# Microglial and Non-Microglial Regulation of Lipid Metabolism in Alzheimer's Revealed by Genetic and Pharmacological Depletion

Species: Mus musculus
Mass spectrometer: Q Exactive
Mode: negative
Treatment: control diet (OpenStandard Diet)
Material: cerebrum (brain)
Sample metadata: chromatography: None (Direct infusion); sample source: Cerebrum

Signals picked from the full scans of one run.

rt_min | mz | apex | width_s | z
2.17 | 676.441 | 1.1e5 | 7 | 1
2.17 | 580.962 | 1.1e5 | 6 | -
2.17 | 874.929 | 1.1e5 | 7 | -
2.17 | 808.548 | 1.1e5 | 7 | 1
2.17 | 959.421 | 1.1e5 | 9 | 2
2.17 | 926.425 | 1.0e5 | 8 | 2
2.17 | 893.428 | 1.0e5 | 4 | -
2.17 | 710.444 | 1.0e5 | 4 | -
2.17 | 723.495 | 1.0e5 | 6 | 1
2.17 | 816.574 | 1.0e5 | 9 | 1
2.17 | 906.632 | 1.0e5 | 4 | -
2.17 | 878.495 | 9.6e4 | 9 | 1
2.17 | 976.421 | 9.6e4 | 7 | -
2.17 | 760.440 | 9.6e4 | 6 | -
2.17 | 809.431 | 9.5e4 | 3 | 1
2.17 | 720.857 | 9.2e4 | 9 | -
2.17 | 726.541 | 9.0e4 | 4 | -
2.17 | 957.921 | 8.8e4 | 4 | -
2.17 | 904.616 | 8.7e4 | 9 | 1
2.17 | 890.929 | 8.6e4 | 4 | -
2.17 | 881.516 | 8.6e4 | 8 | -
2.17 | 703.300 | 8.5e4 | 3 | -
2.17 | 732.480 | 8.4e4 | 4 | 1
2.17 | 724.940 | 8.4e4 | 9 | -
2.17 | 684.943 | 8.3e4 | 3 | -
2.17 | 634.946 | 8.2e4 | 6 | -
2.28 | 878.601 | 1.2e5 | 10 | -
2.31 | 762.506 | 1.0e5 | 7 | -
2.33 | 727.373 | 1.2e5 | 10 | 1
2.33 | 904.616 | 8.8e4 | 8 | -
2.35 | 726.370 | 3.2e5 | 11 | -
2.35 | 566.441 | 1.4e5 | 11 | -
2.35 | 859.427 | 1.2e5 | 5 | -
2.35 | 567.434 | 1.1e5 | 8 | -
2.35 | 959.923 | 8.9e4 | 7 | -
2.36 | 876.428 | 1.0e5 | 8 | -
2.42 | 619.414 | 3.6e5 | 3 | 2
2.42 | 906.632 | 1.1e5 | 2 | -
2.42 | 761.994 | 8.6e4 | 2 | -
2.42 | 737.492 | 8.4e4 | 2 | 2
2.42 | 749.493 | 8.3e4 | 3 | -
2.53 | 878.601 | 8.8e4 | 7 | -
2.54 | 708.435 | 1.2e5 | 6 | -
2.65 | 565.437 | 3.5e5 | 4 | 1
2.65 | 726.370 | 3.4e5 | 4 | 1
2.65 | 790.535 | 2.2e5 | 4 | 1
2.65 | 694.472 | 2.1e5 | 3 | -
2.65 | 858.519 | 2.1e5 | 4 | 1
2.65 | 708.435 | 2.0e5 | 3 | 1
2.65 | 875.927 | 1.8e5 | 3 | -
2.65 | 756.380 | 1.5e5 | 4 | 1
2.65 | 975.920 | 1.2e5 | 4 | -
2.65 | 774.543 | 1.2e5 | 4 | 1
2.65 | 746.511 | 1.1e5 | 4 | -
2.65 | 973.781 | 9.8e4 | 4 | 1
2.65 | 762.506 | 9.2e4 | 4 | -
2.70 | 857.465 | 2.4e5 | 2 | -
2.70 | 827.455 | 1.6e5 | 2 | 1
2.70 | 741.382 | 8.8e4 | 2 | -
2.71 | 778.512 | 6.2e5 | 6 | 1
2.71 | 888.621 | 4.8e5 | 6 | 1
2.71 | 878.601 | 1.4e5 | 5 | 1
2.71 | 906.632 | 1.2e5 | 5 | 1
2.71 | 904.616 | 9.0e4 | 5 | 1
2.74 | 858.469 | 1.0e5 | 5 | -
2.85 | 687.478 | 2.7e5 | 4 | -
2.85 | 766.537 | 2.2e5 | 4 | 1
2.85 | 774.543 | 1.5e5 | 4 | -
2.85 | 673.392 | 1.4e5 | 6 | -
2.85 | 746.511 | 1.2e5 | 4 | -
2.85 | 762.506 | 1.2e5 | 4 | 1
2.85 | 749.477 | 1.2e5 | 6 | -
2.85 | 771.393 | 1.2e5 | 3 | -
2.92 | 890.636 | 8.9e4 | 10 | -
2.99 | 958.919 | 1.5e5 | 2 | -
2.99 | 771.392 | 1.4e5 | 2 | 1
2.99 | 948.839 | 8.7e4 | 2 | -
2.99 | 620.417 | 8.1e4 | 2 | -
3.05 | 834.581 | 8.2e4 | 3 | -
3.06 | 790.534 | 3.7e5 | 4 | 1
3.06 | 565.437 | 2.8e5 | 5 | 1
3.06 | 774.542 | 1.8e5 | 4 | -
3.06 | 767.540 | 1.3e5 | 4 | -
3.06 | 875.926 | 1.1e5 | 4 | -
3.06 | 726.541 | 1.1e5 | 3 | -
3.06 | 825.930 | 1.0e5 | 9 | -
3.06 | 975.919 | 8.3e4 | 3 | -
3.14 | 726.369 | 3.3e5 | 4 | 1
3.14 | 708.435 | 1.8e5 | 4 | 1
3.14 | 756.380 | 1.5e5 | 4 | 1
3.14 | 878.601 | 1.1e5 | 4 | 1
3.14 | 973.781 | 1.0e5 | 5 | 1
3.14 | 567.434 | 9.9e4 | 4 | 1
3.23 | 834.526 | 7.7e6 | 4 | 1
3.23 | 678.433 | 7.6e6 | 4 | 1
3.23 | 572.307 | 3.4e6 | 5 | 1
3.23 | 885.547 | 2.8e6 | 4 | 1
3.23 | 788.542 | 1.7e6 | 4 | 1
3.23 | 952.834 | 1.4e6 | 6 | 1
3.23 | 628.369 | 1.1e6 | 6 | 1
3.23 | 886.842 | 1.0e6 | 6 | 1
3.23 | 778.512 | 8.9e5 | 4 | 1
3.23 | 602.317 | 8.3e5 | 5 | 1
3.23 | 857.515 | 6.7e5 | 4 | 1
3.23 | 888.621 | 6.7e5 | 5 | 1
3.23 | 786.526 | 6.7e5 | 4 | 1
3.23 | 686.474 | 6.5e5 | 4 | 1
3.23 | 693.468 | 6.3e5 | 5 | 1
3.23 | 591.401 | 6.1e5 | 4 | 1
3.23 | 883.531 | 5.6e5 | 4 | 1
3.23 | 810.526 | 5.5e5 | 4 | 1
3.23 | 658.380 | 5.4e5 | 5 | 1
3.23 | 838.557 | 5.1e5 | 4 | 1
3.23 | 852.840 | 5.0e5 | 15 | -
3.23 | 744.480 | 4.3e5 | 5 | 1
3.23 | 748.474 | 4.0e5 | 4 | 1
3.23 | 786.849 | 3.8e5 | 15 | 1
3.23 | 673.479 | 3.5e5 | 4 | 1
3.23 | 848.541 | 3.5e5 | 4 | 1
3.23 | 857.465 | 3.4e5 | 4 | 1
3.23 | 918.832 | 3.2e5 | 5 | -
3.23 | 920.844 | 3.1e5 | 5 | 1
3.23 | 824.542 | 2.7e5 | 4 | 1
3.23 | 701.510 | 2.6e5 | 4 | 1
3.23 | 987.839 | 2.5e5 | 5 | 1
3.23 | 827.455 | 2.4e5 | 4 | 1
3.23 | 766.537 | 2.3e5 | 4 | -
3.23 | 832.511 | 2.3e5 | 3 | 1
3.23 | 760.511 | 2.2e5 | 5 | 1
3.23 | 747.515 | 2.1e5 | 4 | 1
3.23 | 882.526 | 2.1e5 | 4 | -
3.23 | 642.944 | 1.8e5 | 6 | -
3.23 | 887.476 | 1.7e5 | 5 | 1
3.23 | 826.938 | 1.6e5 | 6 | 1
3.23 | 673.392 | 1.5e5 | 4 | 1
3.23 | 771.392 | 1.5e5 | 4 | 1
3.23 | 632.328 | 1.5e5 | 4 | 1
3.23 | 688.390 | 1.5e5 | 4 | 1
3.23 | 992.922 | 1.4e5 | 5 | -
3.23 | 746.510 | 1.4e5 | 4 | -
3.23 | 832.547 | 1.4e5 | 10 | 1
3.23 | 723.494 | 1.3e5 | 4 | -
3.23 | 816.573 | 1.3e5 | 4 | -
3.23 | 926.931 | 1.3e5 | 5 | 1
3.23 | 741.382 | 1.3e5 | 4 | 1
3.23 | 820.510 | 1.3e5 | 4 | 3
3.23 | 804.516 | 1.3e5 | 5 | 1
3.23 | 878.495 | 1.2e5 | 5 | 1
3.23 | 904.616 | 1.2e5 | 4 | -
3.23 | 865.500 | 1.2e5 | 10 | 1
3.23 | 958.919 | 1.1e5 | 6 | 1
3.23 | 675.939 | 1.0e5 | 3 | -
3.23 | 881.516 | 1.0e5 | 5 | -
3.23 | 784.547 | 9.7e4 | 5 | 1
3.23 | 808.547 | 9.7e4 | 5 | 1
3.23 | 909.547 | 9.6e4 | 4 | 1
3.23 | 943.538 | 9.6e4 | 4 | 1
3.23 | 643.382 | 9.5e4 | 5 | 1
3.23 | 750.542 | 9.5e4 | 4 | 1
3.23 | 775.546 | 9.4e4 | 4 | 1
3.23 | 984.824 | 9.2e4 | 4 | -
3.23 | 736.484 | 9.2e4 | 4 | 2
3.23 | 721.335 | 8.2e4 | 3 | 1
3.23 | 906.632 | 8.2e4 | 5 | -
3.23 | 703.403 | 8.1e4 | 4 | 1
3.23 | 732.480 | 8.0e4 | 4 | 1
3.23 | 598.359 | 8.0e4 | 4 | 1
3.24 | 619.414 | 2.8e5 | 4 | 2
3.24 | 982.840 | 1.9e5 | 5 | 1
3.24 | 916.849 | 1.1e5 | 5 | 1
3.36 | 727.373 | 1.3e5 | 4 | -
3.39 | 602.317 | 5.3e5 | 3 | 1
3.39 | 857.465 | 1.7e5 | 3 | 1
3.39 | 887.476 | 1.0e5 | 3 | -
3.39 | 771.392 | 8.7e4 | 3 | 1
3.39 | 632.328 | 8.6e4 | 2 | -
3.40 | 790.535 | 2.8e5 | 3 | -
3.40 | 827.455 | 1.4e5 | 3 | -
3.40 | 762.506 | 1.3e5 | 3 | -
3.40 | 726.542 | 8.9e4 | 5 | -
3.40 | 688.390 | 8.6e4 | 3 | -
3.53 | 779.515 | 2.9e5 | 6 | -
3.53 | 726.369 | 2.7e5 | 3 | 1
3.54 | 790.534 | 2.4e5 | 3 | 1
3.54 | 687.477 | 1.9e5 | 3 | 1
3.54 | 766.537 | 1.9e5 | 3 | 1
3.54 | 746.510 | 1.2e5 | 3 | -
3.54 | 774.542 | 1.1e5 | 3 | 1
3.54 | 887.476 | 1.0e5 | 7 | -
3.54 | 750.542 | 9.4e4 | 3 | 1
3.54 | 858.469 | 9.3e4 | 10 | -
3.65 | 727.373 | 1.1e5 | 3 | 1
3.70 | 566.440 | 8.4e4 | 2 | -
3.74 | 857.465 | 2.7e5 | 3 | 1
3.74 | 766.537 | 2.1e5 | 4 | -
3.74 | 827.456 | 1.9e5 | 3 | 1
3.74 | 574.313 | 1.5e5 | 4 | -
3.74 | 791.539 | 1.4e5 | 4 | -
3.74 | 762.506 | 1.3e5 | 3 | -
3.74 | 890.636 | 1.3e5 | 4 | 1
